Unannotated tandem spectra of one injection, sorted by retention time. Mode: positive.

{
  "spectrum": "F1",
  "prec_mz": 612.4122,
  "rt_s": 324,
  "mz_values": [186.117, 411.371, 412.369, 429.367, 609.329, 609.368, 609.423, 609.466, 609.831, 612.414],
  "intensity_values": [87, 106, 93, 253, 374, 191, 128, 132, 93, 1000]
}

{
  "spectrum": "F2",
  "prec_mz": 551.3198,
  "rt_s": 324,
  "mz_values": [181.119, 283.268, 383.206, 451.268, 477.246, 548.396, 549.168, 549.297, 549.373, 551.320],
  "intensity_values": [16, 17, 17, 27, 43, 25, 17, 160, 56, 1000]
}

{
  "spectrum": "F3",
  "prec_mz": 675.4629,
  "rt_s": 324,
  "mz_values": [215.127, 283.261, 337.107, 365.137, 366.152, 455.355, 640.454, 672.480, 673.477, 675.466],
  "intensity_values": [37, 38, 114, 283, 33, 36, 33, 123, 143, 1000]
}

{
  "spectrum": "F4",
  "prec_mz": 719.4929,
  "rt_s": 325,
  "mz_values": [124.080, 291.220, 479.316, 715.455, 715.491, 716.459, 716.960, 717.460, 717.961, 719.492],
  "intensity_values": [65, 61, 66, 72, 104, 742, 309, 420, 158, 1000]
}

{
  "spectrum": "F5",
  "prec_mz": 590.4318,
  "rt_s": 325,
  "mz_values": [108.082, 117.087, 137.104, 166.128, 175.135, 204.151, 233.172, 411.365, 587.414, 588.423],
  "intensity_values": [96, 234, 195, 232, 160, 160, 137, 100, 1000, 402]
}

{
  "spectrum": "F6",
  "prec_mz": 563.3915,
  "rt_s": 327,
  "mz_values": [207.135, 249.146, 266.150, 267.155, 283.262, 298.139, 337.235, 560.293, 561.403, 563.390],
  "intensity_values": [1000, 234, 259, 312, 135, 347, 132, 161, 250, 730]
}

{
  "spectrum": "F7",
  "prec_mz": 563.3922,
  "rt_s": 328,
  "mz_values": [124.048, 207.099, 207.136, 249.142, 251.126, 267.156, 298.137, 560.421, 561.403, 563.391],
  "intensity_values": [193, 325, 1000, 171, 199, 316, 431, 580, 226, 564]
}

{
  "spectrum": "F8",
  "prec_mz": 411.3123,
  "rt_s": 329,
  "mz_values": [97.098, 117.046, 127.051, 147.115, 161.133, 239.173, 289.216, 351.304, 395.364, 411.314],
  "intensity_values": [110, 48, 43, 92, 54, 48, 46, 46, 58, 1000]
}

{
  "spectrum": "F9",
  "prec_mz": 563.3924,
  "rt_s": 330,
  "mz_values": [207.098, 207.135, 249.146, 251.123, 265.252, 267.159, 298.140, 309.279, 561.412, 563.391],
  "intensity_values": [236, 1000, 197, 199, 149, 218, 339, 135, 112, 612]
}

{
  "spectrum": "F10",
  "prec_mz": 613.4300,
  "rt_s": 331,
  "mz_values": [317.178, 357.068, 359.034, 371.117, 554.270, 610.329, 610.408, 611.329, 611.433, 613.429],
  "intensity_values": [47, 29, 32, 34, 33, 52, 41, 38, 81, 1000]
}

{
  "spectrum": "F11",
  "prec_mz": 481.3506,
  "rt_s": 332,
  "mz_values": [141.033, 207.096, 443.346, 463.378, 464.378, 465.372, 478.372, 479.349, 479.413, 481.351],
  "intensity_values": [10, 12, 10, 14, 12, 10, 21, 31, 15, 1000]
}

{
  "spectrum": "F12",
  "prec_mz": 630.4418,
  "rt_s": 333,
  "mz_values": [117.087, 157.103, 175.129, 186.123, 215.144, 233.176, 425.381, 447.289, 627.425, 627.463],
  "intensity_values": [365, 374, 291, 1000, 412, 435, 465, 303, 312, 271]
}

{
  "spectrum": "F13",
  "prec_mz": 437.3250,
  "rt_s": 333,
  "mz_values": [163.113, 166.093, 177.168, 377.360, 401.353, 421.345, 435.258, 435.305, 435.349, 437.327],
  "intensity_values": [100, 107, 110, 107, 133, 177, 187, 103, 123, 1000]
}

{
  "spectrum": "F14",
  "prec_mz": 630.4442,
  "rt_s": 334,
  "mz_values": [115.073, 117.088, 157.103, 175.129, 185.113, 186.125, 215.143, 244.166, 389.253, 447.293],
  "intensity_values": [494, 833, 448, 310, 331, 1000, 471, 692, 624, 342]
}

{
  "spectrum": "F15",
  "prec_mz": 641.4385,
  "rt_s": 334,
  "mz_values": [157.099, 283.260, 325.199, 337.105, 338.105, 421.350, 638.435, 638.518, 639.388, 641.436],
  "intensity_values": [44, 43, 44, 86, 61, 42, 44, 54, 39, 1000]
}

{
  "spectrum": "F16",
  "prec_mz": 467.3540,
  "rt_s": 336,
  "mz_values": [121.091, 175.147, 187.148, 189.124, 316.242, 319.185, 423.344, 446.375, 465.333, 467.356],
  "intensity_values": [92, 251, 117, 103, 95, 100, 106, 181, 262, 1000]
}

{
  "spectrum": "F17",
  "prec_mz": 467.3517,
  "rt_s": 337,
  "mz_values": [191.100, 334.254, 343.342, 382.221, 407.341, 423.326, 446.375, 447.367, 465.330, 467.356],
  "intensity_values": [116, 116, 136, 140, 259, 324, 293, 177, 474, 1000]
}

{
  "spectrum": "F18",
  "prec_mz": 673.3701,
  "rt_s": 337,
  "mz_values": [335.186, 407.204, 407.254, 407.288, 563.779, 670.458, 670.959, 671.076, 671.463, 673.372],
  "intensity_values": [48, 142, 57, 47, 43, 378, 405, 43, 252, 1000]
}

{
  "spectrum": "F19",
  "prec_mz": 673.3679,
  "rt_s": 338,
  "mz_values": [217.104, 407.209, 617.303, 670.456, 670.757, 670.956, 671.038, 671.409, 671.458, 673.369],
  "intensity_values": [51, 131, 63, 765, 88, 745, 72, 81, 442, 1000]
}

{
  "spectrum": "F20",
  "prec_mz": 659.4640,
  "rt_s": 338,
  "mz_values": [87.040, 117.087, 157.101, 215.141, 273.186, 305.060, 447.291, 656.409, 657.435, 657.488],
  "intensity_values": [207, 594, 530, 378, 267, 226, 350, 217, 387, 1000]
}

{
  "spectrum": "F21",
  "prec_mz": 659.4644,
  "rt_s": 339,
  "mz_values": [81.026, 117.087, 175.131, 186.121, 215.146, 233.178, 273.187, 656.443, 657.484, 659.456],
  "intensity_values": [314, 906, 369, 1000, 929, 455, 439, 376, 659, 467]
}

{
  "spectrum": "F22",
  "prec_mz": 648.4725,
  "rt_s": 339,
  "mz_values": [108.083, 115.072, 117.088, 175.134, 233.174, 262.195, 337.105, 338.110, 645.402, 645.467],
  "intensity_values": [270, 179, 661, 122, 189, 107, 1000, 219, 128, 157]
}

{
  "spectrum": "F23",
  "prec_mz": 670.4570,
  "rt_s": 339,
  "mz_values": [271.084, 311.300, 365.132, 407.203, 666.643, 667.384, 667.509, 667.780, 668.497, 670.455],
  "intensity_values": [39, 70, 45, 39, 35, 36, 68, 50, 41, 1000]
}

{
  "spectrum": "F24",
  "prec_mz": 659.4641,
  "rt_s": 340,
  "mz_values": [81.026, 117.089, 157.102, 175.130, 186.122, 206.139, 233.173, 447.290, 505.339, 657.466],
  "intensity_values": [252, 383, 273, 234, 1000, 230, 250, 348, 238, 334]
}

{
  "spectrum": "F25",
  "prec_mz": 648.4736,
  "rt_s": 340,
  "mz_values": [99.077, 108.083, 117.088, 137.104, 157.120, 166.128, 175.131, 195.147, 233.174, 337.106],
  "intensity_values": [161, 154, 465, 210, 158, 272, 723, 178, 279, 1000]
}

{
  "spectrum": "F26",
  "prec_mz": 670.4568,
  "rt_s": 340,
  "mz_values": [169.008, 215.145, 271.089, 311.288, 667.447, 667.501, 667.649, 667.791, 668.467, 670.458],
  "intensity_values": [34, 40, 35, 45, 71, 38, 35, 36, 47, 1000]
}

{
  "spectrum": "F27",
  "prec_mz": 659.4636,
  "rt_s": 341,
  "mz_values": [81.026, 117.087, 175.131, 186.123, 215.142, 233.177, 273.187, 302.209, 505.334, 657.486],
  "intensity_values": [374, 600, 603, 1000, 574, 390, 346, 328, 328, 487]
}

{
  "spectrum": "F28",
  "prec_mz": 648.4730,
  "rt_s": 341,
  "mz_values": [108.083, 117.087, 137.106, 157.121, 166.127, 175.132, 233.176, 337.106, 645.440, 645.467],
  "intensity_values": [668, 386, 282, 189, 223, 734, 557, 1000, 245, 219]
}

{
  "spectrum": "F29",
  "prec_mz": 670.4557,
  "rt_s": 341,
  "mz_values": [233.182, 667.450, 667.506, 667.643, 667.756, 667.781, 668.469, 668.503, 668.785, 670.456],
  "intensity_values": [32, 86, 74, 29, 43, 52, 46, 51, 31, 1000]
}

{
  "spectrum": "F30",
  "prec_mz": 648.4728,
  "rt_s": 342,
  "mz_values": [108.082, 115.072, 117.089, 137.105, 166.127, 175.133, 204.154, 233.175, 337.108, 338.110],
  "intensity_values": [186, 202, 386, 411, 391, 343, 251, 238, 1000, 127]
}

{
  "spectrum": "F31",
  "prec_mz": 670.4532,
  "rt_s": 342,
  "mz_values": [311.295, 365.136, 447.294, 667.454, 667.646, 667.789, 668.118, 668.454, 668.501, 670.456],
  "intensity_values": [41, 46, 30, 150, 70, 135, 71, 33, 60, 1000]
}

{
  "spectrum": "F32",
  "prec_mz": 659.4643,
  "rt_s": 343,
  "mz_values": [99.076, 115.073, 117.088, 156.093, 157.099, 173.116, 215.147, 387.233, 505.328, 657.493],
  "intensity_values": [298, 661, 580, 414, 451, 339, 586, 332, 356, 1000]
}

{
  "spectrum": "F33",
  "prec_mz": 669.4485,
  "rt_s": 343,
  "mz_values": [311.298, 666.442, 666.643, 666.757, 667.081, 667.453, 667.503, 667.646, 667.784, 669.443],
  "intensity_values": [161, 87, 218, 84, 99, 292, 221, 166, 133, 1000]
}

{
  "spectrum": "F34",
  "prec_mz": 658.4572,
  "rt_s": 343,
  "mz_values": [115.073, 117.089, 185.113, 186.123, 214.134, 215.148, 272.178, 655.434, 655.930, 656.471],
  "intensity_values": [793, 458, 729, 455, 400, 513, 468, 1000, 590, 461]
}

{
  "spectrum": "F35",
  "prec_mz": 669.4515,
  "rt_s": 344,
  "mz_values": [97.098, 177.110, 311.292, 666.492, 666.647, 666.733, 667.457, 667.637, 667.781, 669.443],
  "intensity_values": [87, 73, 227, 111, 259, 89, 519, 151, 398, 1000]
}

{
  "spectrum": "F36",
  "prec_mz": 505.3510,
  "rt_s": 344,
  "mz_values": [404.301, 408.311, 437.359, 461.330, 485.360, 502.384, 503.323, 503.359, 503.419, 505.348],
  "intensity_values": [68, 68, 80, 120, 109, 83, 68, 158, 109, 1000]
}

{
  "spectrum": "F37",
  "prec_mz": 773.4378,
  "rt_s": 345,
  "mz_values": [117.090, 337.104, 459.323, 460.332, 769.545, 769.674, 770.438, 770.560, 771.499, 771.560],
  "intensity_values": [98, 298, 1000, 270, 104, 110, 131, 121, 204, 131]
}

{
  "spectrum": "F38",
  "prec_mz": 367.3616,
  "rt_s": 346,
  "mz_values": [107.080, 109.101, 111.116, 171.138, 209.083, 267.162, 291.306, 349.345, 365.088, 365.135],
  "intensity_values": [28, 32, 23, 22, 27, 22, 24, 45, 33, 1000]
}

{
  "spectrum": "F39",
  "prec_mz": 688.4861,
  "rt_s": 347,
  "mz_values": [117.086, 175.131, 186.123, 215.147, 244.168, 273.189, 302.208, 505.339, 679.463, 685.455],
  "intensity_values": [305, 384, 1000, 399, 309, 260, 232, 294, 207, 288]
}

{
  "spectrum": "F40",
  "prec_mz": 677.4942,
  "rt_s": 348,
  "mz_values": [108.082, 117.088, 137.106, 157.121, 166.125, 175.132, 204.152, 233.175, 337.104, 365.135],
  "intensity_values": [608, 565, 349, 194, 253, 610, 450, 424, 428, 1000]
}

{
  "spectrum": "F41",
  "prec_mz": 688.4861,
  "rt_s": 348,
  "mz_values": [117.089, 175.133, 186.123, 215.143, 233.177, 244.169, 389.253, 679.462, 686.454, 686.946],
  "intensity_values": [861, 575, 1000, 941, 655, 572, 599, 463, 982, 974]
}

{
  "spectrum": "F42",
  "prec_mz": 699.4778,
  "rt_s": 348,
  "mz_values": [186.126, 244.169, 302.715, 679.460, 696.434, 697.000, 697.470, 697.527, 697.964, 699.475],
  "intensity_values": [20, 42, 22, 23, 26, 42, 24, 33, 24, 1000]
}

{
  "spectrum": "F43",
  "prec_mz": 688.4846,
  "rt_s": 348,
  "mz_values": [117.088, 175.129, 186.124, 215.146, 244.167, 273.189, 447.294, 563.375, 686.451, 686.950],
  "intensity_values": [403, 482, 1000, 732, 494, 356, 211, 233, 702, 674]
}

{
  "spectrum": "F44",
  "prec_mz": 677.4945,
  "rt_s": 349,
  "mz_values": [108.083, 115.073, 117.088, 137.105, 166.125, 175.129, 233.175, 337.108, 365.139, 675.457],
  "intensity_values": [358, 245, 642, 483, 287, 485, 394, 526, 1000, 232]
}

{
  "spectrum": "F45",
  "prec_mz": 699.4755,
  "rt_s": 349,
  "mz_values": [99.082, 117.091, 186.125, 621.419, 695.592, 696.468, 697.419, 697.452, 697.522, 699.476],
  "intensity_values": [21, 25, 26, 17, 15, 16, 21, 32, 46, 1000]
}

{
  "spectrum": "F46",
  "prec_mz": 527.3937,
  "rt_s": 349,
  "mz_values": [227.129, 245.138, 246.134, 341.304, 469.365, 510.393, 511.397, 525.361, 525.416, 527.395],
  "intensity_values": [115, 129, 55, 66, 57, 55, 70, 79, 169, 1000]
}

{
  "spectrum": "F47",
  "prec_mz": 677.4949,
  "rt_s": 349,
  "mz_values": [108.083, 115.071, 137.104, 175.133, 204.156, 233.174, 262.195, 337.107, 365.135, 366.140],
  "intensity_values": [495, 270, 440, 493, 217, 559, 322, 569, 1000, 226]
}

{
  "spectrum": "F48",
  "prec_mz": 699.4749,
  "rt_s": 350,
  "mz_values": [217.163, 371.238, 447.308, 512.822, 696.478, 696.597, 696.994, 697.357, 697.476, 699.475],
  "intensity_values": [13, 16, 17, 13, 14, 15, 36, 13, 53, 1000]
}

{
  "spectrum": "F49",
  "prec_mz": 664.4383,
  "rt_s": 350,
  "mz_values": [311.295, 337.104, 351.219, 551.329, 661.395, 661.443, 662.451, 662.488, 662.938, 664.436],
  "intensity_values": [250, 110, 91, 110, 130, 238, 119, 121, 198, 1000]
}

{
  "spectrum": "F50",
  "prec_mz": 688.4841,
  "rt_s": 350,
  "mz_values": [115.072, 117.089, 157.104, 175.132, 186.123, 215.144, 244.165, 273.190, 684.949, 685.444],
  "intensity_values": [428, 592, 426, 449, 1000, 367, 608, 446, 492, 390]
}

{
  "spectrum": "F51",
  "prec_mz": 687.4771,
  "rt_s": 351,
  "mz_values": [115.072, 186.125, 233.172, 243.158, 302.210, 684.454, 684.954, 685.454, 685.501, 685.965],
  "intensity_values": [246, 139, 127, 134, 149, 1000, 854, 478, 187, 155]
}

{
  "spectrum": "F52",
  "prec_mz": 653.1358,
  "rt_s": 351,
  "mz_values": [108.082, 115.074, 137.105, 175.131, 337.103, 338.108, 339.113, 447.297, 563.410, 649.459],
  "intensity_values": [114, 43, 82, 70, 1000, 201, 66, 41, 41, 48]
}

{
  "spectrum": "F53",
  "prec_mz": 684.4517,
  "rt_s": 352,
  "mz_values": [206.142, 297.028, 366.147, 371.099, 680.437, 680.941, 681.441, 681.528, 681.950, 684.451],
  "intensity_values": [83, 179, 106, 99, 95, 368, 148, 121, 92, 1000]
}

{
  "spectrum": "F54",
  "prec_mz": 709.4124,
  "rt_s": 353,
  "mz_values": [108.082, 117.086, 175.131, 204.159, 365.137, 366.140, 651.331, 707.400, 707.499, 709.414],
  "intensity_values": [71, 118, 92, 60, 430, 83, 63, 299, 171, 1000]
}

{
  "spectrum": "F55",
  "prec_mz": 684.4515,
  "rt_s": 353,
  "mz_values": [225.035, 297.017, 315.034, 371.100, 427.158, 484.226, 680.942, 681.437, 681.517, 684.450],
  "intensity_values": [93, 85, 98, 119, 108, 82, 433, 340, 141, 1000]
}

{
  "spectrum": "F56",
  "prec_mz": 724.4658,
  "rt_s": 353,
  "mz_values": [117.089, 133.084, 166.128, 177.112, 337.108, 353.220, 721.471, 721.988, 722.490, 724.464],
  "intensity_values": [89, 87, 114, 87, 412, 97, 235, 195, 195, 1000]
}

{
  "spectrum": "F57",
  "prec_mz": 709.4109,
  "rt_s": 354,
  "mz_values": [108.083, 117.087, 137.104, 175.132, 233.174, 337.104, 365.136, 707.393, 707.484, 709.412],
  "intensity_values": [320, 438, 189, 250, 343, 250, 291, 329, 197, 1000]
}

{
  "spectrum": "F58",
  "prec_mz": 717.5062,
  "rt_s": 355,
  "mz_values": [117.088, 175.129, 186.124, 215.146, 244.165, 273.188, 331.231, 447.293, 503.322, 715.524],
  "intensity_values": [723, 926, 826, 1000, 910, 451, 362, 695, 413, 469]
}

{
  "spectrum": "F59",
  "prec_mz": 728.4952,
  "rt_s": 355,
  "mz_values": [215.137, 337.106, 338.113, 724.461, 724.969, 725.469, 725.556, 726.015, 726.510, 728.497],
  "intensity_values": [30, 259, 37, 83, 174, 119, 32, 51, 38, 1000]
}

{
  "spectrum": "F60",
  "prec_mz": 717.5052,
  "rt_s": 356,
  "mz_values": [117.088, 175.132, 186.123, 215.144, 244.166, 273.187, 302.208, 389.249, 505.337, 679.463],
  "intensity_values": [899, 721, 1000, 816, 752, 752, 480, 458, 489, 540]
}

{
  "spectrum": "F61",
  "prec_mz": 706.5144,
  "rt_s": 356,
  "mz_values": [99.077, 108.083, 117.088, 137.105, 175.131, 204.154, 233.175, 365.134, 702.957, 703.462],
  "intensity_values": [493, 812, 982, 569, 874, 681, 854, 836, 1000, 437]
}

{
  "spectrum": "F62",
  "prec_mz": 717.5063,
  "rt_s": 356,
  "mz_values": [117.088, 157.118, 175.131, 186.124, 215.144, 233.176, 244.165, 273.184, 302.205, 447.290],
  "intensity_values": [542, 360, 624, 1000, 511, 466, 708, 575, 384, 366]
}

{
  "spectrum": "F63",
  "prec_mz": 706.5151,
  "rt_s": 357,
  "mz_values": [108.083, 117.090, 157.120, 166.126, 175.130, 204.153, 233.175, 365.135, 702.949, 703.463],
  "intensity_values": [721, 1000, 403, 659, 897, 671, 917, 459, 598, 468]
}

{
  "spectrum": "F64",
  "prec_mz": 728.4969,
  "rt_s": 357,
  "mz_values": [215.143, 273.187, 447.293, 724.451, 724.967, 725.481, 726.019, 726.247, 726.557, 728.496],
  "intensity_values": [29, 17, 21, 19, 77, 50, 37, 15, 15, 1000]
}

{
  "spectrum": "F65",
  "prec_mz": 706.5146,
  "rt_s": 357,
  "mz_values": [108.083, 115.071, 117.089, 137.105, 166.125, 175.132, 204.155, 233.174, 702.956, 703.456],
  "intensity_values": [801, 411, 1000, 503, 360, 863, 435, 667, 406, 508]
}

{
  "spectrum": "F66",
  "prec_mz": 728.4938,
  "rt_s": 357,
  "mz_values": [137.102, 157.122, 337.101, 724.970, 725.468, 725.548, 726.011, 726.513, 726.553, 728.497],
  "intensity_values": [18, 21, 23, 73, 41, 19, 19, 29, 22, 1000]
}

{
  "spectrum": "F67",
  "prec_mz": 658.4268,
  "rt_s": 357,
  "mz_values": [81.028, 117.090, 157.122, 371.248, 409.273, 447.300, 467.311, 496.831, 656.439, 658.426],
  "intensity_values": [79, 86, 83, 81, 74, 121, 131, 76, 74, 1000]
}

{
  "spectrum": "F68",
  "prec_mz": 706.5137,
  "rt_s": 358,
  "mz_values": [101.093, 108.083, 115.074, 117.088, 137.104, 166.126, 175.133, 204.154, 233.172, 365.141],
  "intensity_values": [315, 494, 424, 1000, 558, 543, 693, 597, 973, 681]
}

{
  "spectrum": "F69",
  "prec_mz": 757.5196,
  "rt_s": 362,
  "mz_values": [108.082, 117.086, 166.128, 175.133, 236.164, 262.198, 755.056, 755.487, 755.552, 757.517],
  "intensity_values": [54, 110, 61, 172, 49, 48, 52, 50, 119, 1000]
}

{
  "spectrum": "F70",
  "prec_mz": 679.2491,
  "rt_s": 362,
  "mz_values": [123.040, 133.082, 175.130, 337.106, 338.108, 365.138, 366.141, 367.181, 675.493, 677.466],
  "intensity_values": [37, 34, 47, 625, 122, 1000, 248, 38, 39, 189]
}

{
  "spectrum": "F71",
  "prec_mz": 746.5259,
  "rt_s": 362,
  "mz_values": [99.075, 175.130, 186.122, 215.146, 244.166, 273.187, 447.299, 505.342, 563.374, 744.832],
  "intensity_values": [513, 446, 975, 602, 1000, 432, 490, 409, 432, 415]
}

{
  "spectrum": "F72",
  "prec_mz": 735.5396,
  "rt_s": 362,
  "mz_values": [99.078, 117.088, 137.104, 166.127, 175.134, 204.150, 233.174, 262.194, 367.274, 733.502],
  "intensity_values": [248, 311, 868, 279, 1000, 436, 466, 322, 223, 291]
}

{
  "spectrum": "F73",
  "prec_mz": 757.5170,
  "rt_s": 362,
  "mz_values": [117.086, 175.130, 186.122, 208.138, 215.154, 337.112, 747.033, 755.040, 755.559, 757.517],
  "intensity_values": [36, 40, 33, 27, 28, 28, 31, 37, 79, 1000]
}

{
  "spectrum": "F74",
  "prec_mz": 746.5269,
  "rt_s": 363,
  "mz_values": [117.087, 157.119, 175.132, 186.122, 215.147, 233.174, 244.166, 273.188, 302.209, 447.291],
  "intensity_values": [817, 439, 523, 663, 748, 392, 1000, 679, 331, 567]
}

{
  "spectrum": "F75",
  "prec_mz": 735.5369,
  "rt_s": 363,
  "mz_values": [99.077, 108.083, 115.072, 117.088, 137.105, 166.126, 175.134, 204.156, 233.174, 262.197],
  "intensity_values": [470, 639, 479, 854, 269, 431, 1000, 415, 774, 550]
}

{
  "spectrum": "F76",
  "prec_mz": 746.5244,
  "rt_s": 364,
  "mz_values": [117.088, 175.132, 186.122, 215.146, 233.175, 244.165, 273.188, 302.208, 447.300, 505.333],
  "intensity_values": [690, 618, 908, 1000, 433, 825, 739, 544, 419, 399]
}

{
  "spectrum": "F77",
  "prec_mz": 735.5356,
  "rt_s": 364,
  "mz_values": [108.082, 115.071, 117.087, 137.105, 175.132, 195.147, 204.153, 233.177, 262.196, 291.218],
  "intensity_values": [438, 294, 534, 702, 1000, 291, 339, 612, 526, 297]
}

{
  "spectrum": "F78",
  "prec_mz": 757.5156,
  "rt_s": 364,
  "mz_values": [115.071, 117.090, 186.121, 215.144, 273.189, 389.252, 755.042, 755.536, 755.593, 757.519],
  "intensity_values": [17, 14, 15, 13, 13, 21, 38, 33, 13, 1000]
}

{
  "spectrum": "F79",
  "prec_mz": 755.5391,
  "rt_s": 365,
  "mz_values": [175.130, 186.123, 215.140, 233.177, 337.109, 752.483, 753.527, 753.621, 754.039, 755.539],
  "intensity_values": [674, 515, 580, 456, 657, 391, 556, 379, 414, 1000]
}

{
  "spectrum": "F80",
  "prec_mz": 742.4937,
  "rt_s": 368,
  "mz_values": [117.089, 175.132, 186.122, 233.174, 273.189, 447.289, 739.556, 740.532, 740.572, 742.493],
  "intensity_values": [107, 133, 135, 144, 131, 162, 140, 125, 113, 1000]
}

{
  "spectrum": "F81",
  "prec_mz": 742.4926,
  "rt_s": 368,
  "mz_values": [117.089, 233.177, 299.061, 447.295, 505.329, 739.559, 740.013, 740.521, 740.579, 742.495],
  "intensity_values": [120, 72, 56, 80, 67, 133, 101, 88, 69, 1000]
}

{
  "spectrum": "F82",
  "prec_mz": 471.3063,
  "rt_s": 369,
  "mz_values": [140.076, 209.229, 271.226, 296.202, 300.117, 337.096, 354.356, 469.217, 469.367, 471.309],
  "intensity_values": [88, 109, 85, 79, 88, 109, 76, 145, 91, 1000]
}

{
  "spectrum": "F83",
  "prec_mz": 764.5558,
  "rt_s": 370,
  "mz_values": [99.077, 115.074, 117.087, 137.104, 166.129, 175.131, 204.155, 233.174, 291.219, 762.578],
  "intensity_values": [204, 230, 611, 243, 214, 1000, 347, 493, 224, 206]
}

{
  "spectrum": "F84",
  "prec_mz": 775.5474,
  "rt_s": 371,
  "mz_values": [117.087, 175.131, 186.124, 206.141, 215.144, 233.173, 244.166, 273.184, 389.262, 679.458],
  "intensity_values": [398, 499, 1000, 299, 946, 522, 619, 588, 332, 609]
}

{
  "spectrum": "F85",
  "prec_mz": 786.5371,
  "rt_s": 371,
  "mz_values": [337.102, 365.136, 563.373, 783.544, 783.878, 784.073, 784.206, 784.550, 784.868, 786.537],
  "intensity_values": [34, 80, 37, 119, 145, 34, 71, 91, 48, 1000]
}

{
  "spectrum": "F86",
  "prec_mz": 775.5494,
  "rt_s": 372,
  "mz_values": [117.086, 157.103, 175.132, 186.122, 215.144, 233.173, 244.167, 273.189, 302.209, 331.230],
  "intensity_values": [993, 521, 631, 672, 975, 457, 898, 1000, 589, 411]
}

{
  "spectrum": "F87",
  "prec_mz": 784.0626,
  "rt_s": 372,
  "mz_values": [117.088, 175.134, 184.072, 365.138, 447.299, 563.376, 588.546, 621.429, 781.544, 784.054],
  "intensity_values": [731, 563, 756, 521, 630, 706, 513, 529, 639, 1000]
}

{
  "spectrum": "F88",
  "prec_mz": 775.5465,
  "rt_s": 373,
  "mz_values": [117.088, 157.122, 175.131, 186.124, 215.146, 244.168, 273.187, 302.210, 389.254, 447.292],
  "intensity_values": [778, 522, 625, 1000, 692, 795, 887, 557, 429, 666]
}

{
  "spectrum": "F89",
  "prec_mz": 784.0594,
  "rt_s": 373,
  "mz_values": [157.101, 175.131, 186.125, 244.165, 273.186, 365.138, 389.253, 447.292, 621.406, 784.060],
  "intensity_values": [439, 433, 515, 1000, 427, 877, 538, 532, 468, 895]
}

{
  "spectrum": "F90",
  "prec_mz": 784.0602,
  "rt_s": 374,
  "mz_values": [117.090, 186.125, 215.143, 244.158, 273.194, 365.132, 505.344, 781.194, 781.542, 784.062],
  "intensity_values": [281, 331, 297, 255, 312, 692, 266, 293, 426, 1000]
}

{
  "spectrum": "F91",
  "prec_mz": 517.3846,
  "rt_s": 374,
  "mz_values": [108.085, 117.080, 173.074, 186.121, 189.163, 233.114, 459.300, 515.291, 515.381, 517.386],
  "intensity_values": [83, 55, 67, 60, 43, 224, 91, 47, 87, 1000]
}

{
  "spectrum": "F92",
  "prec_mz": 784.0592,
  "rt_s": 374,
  "mz_values": [184.069, 186.123, 215.144, 365.135, 448.300, 621.406, 737.521, 781.188, 782.195, 784.061],
  "intensity_values": [293, 398, 481, 320, 271, 241, 293, 402, 229, 1000]
}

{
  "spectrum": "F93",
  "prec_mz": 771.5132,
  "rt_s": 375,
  "mz_values": [117.088, 175.132, 186.121, 215.145, 233.175, 244.168, 273.185, 563.375, 769.678, 771.513],
  "intensity_values": [542, 628, 553, 509, 440, 607, 415, 481, 672, 1000]
}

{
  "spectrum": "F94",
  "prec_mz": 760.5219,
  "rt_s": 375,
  "mz_values": [99.075, 108.083, 115.073, 117.088, 137.106, 157.123, 175.132, 204.153, 233.175, 291.219],
  "intensity_values": [352, 415, 427, 494, 590, 300, 1000, 306, 685, 347]
}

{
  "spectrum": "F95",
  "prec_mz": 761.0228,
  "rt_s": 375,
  "mz_values": [101.093, 108.084, 115.071, 117.088, 137.105, 166.126, 175.132, 204.153, 233.175, 262.195],
  "intensity_values": [237, 363, 281, 706, 480, 343, 1000, 322, 724, 244]
}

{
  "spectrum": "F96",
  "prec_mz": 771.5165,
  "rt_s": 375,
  "mz_values": [117.088, 175.132, 186.122, 215.145, 244.166, 505.331, 621.414, 679.455, 769.671, 771.518],
  "intensity_values": [298, 226, 225, 402, 242, 250, 223, 266, 238, 1000]
}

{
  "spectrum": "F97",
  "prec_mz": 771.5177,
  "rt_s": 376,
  "mz_values": [117.089, 175.133, 185.117, 186.122, 215.145, 273.188, 447.292, 505.330, 769.664, 771.517],
  "intensity_values": [231, 160, 160, 170, 214, 166, 208, 190, 321, 1000]
}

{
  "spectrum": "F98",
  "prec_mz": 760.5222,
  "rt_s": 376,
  "mz_values": [87.040, 108.083, 115.070, 117.088, 157.119, 175.133, 229.144, 233.174, 262.198, 291.221],
  "intensity_values": [569, 793, 431, 743, 293, 630, 354, 1000, 448, 505]
}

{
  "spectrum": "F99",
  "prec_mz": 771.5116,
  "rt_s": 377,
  "mz_values": [117.089, 157.121, 175.134, 215.142, 273.183, 302.213, 505.335, 622.415, 769.678, 771.516],
  "intensity_values": [404, 274, 279, 129, 203, 150, 214, 138, 488, 1000]
}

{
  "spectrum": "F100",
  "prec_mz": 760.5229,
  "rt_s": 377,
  "mz_values": [108.082, 117.086, 157.122, 166.127, 175.132, 233.173, 258.165, 262.195, 291.214, 425.317],
  "intensity_values": [238, 1000, 303, 279, 755, 962, 210, 341, 386, 279]
}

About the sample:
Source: Homo sapiens
Instrument: maXis
Study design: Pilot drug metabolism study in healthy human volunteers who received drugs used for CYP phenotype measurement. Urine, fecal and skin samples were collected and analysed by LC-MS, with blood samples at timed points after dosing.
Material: skin
Clinical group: healthy
Dataset: DrugMetabolism
Tags: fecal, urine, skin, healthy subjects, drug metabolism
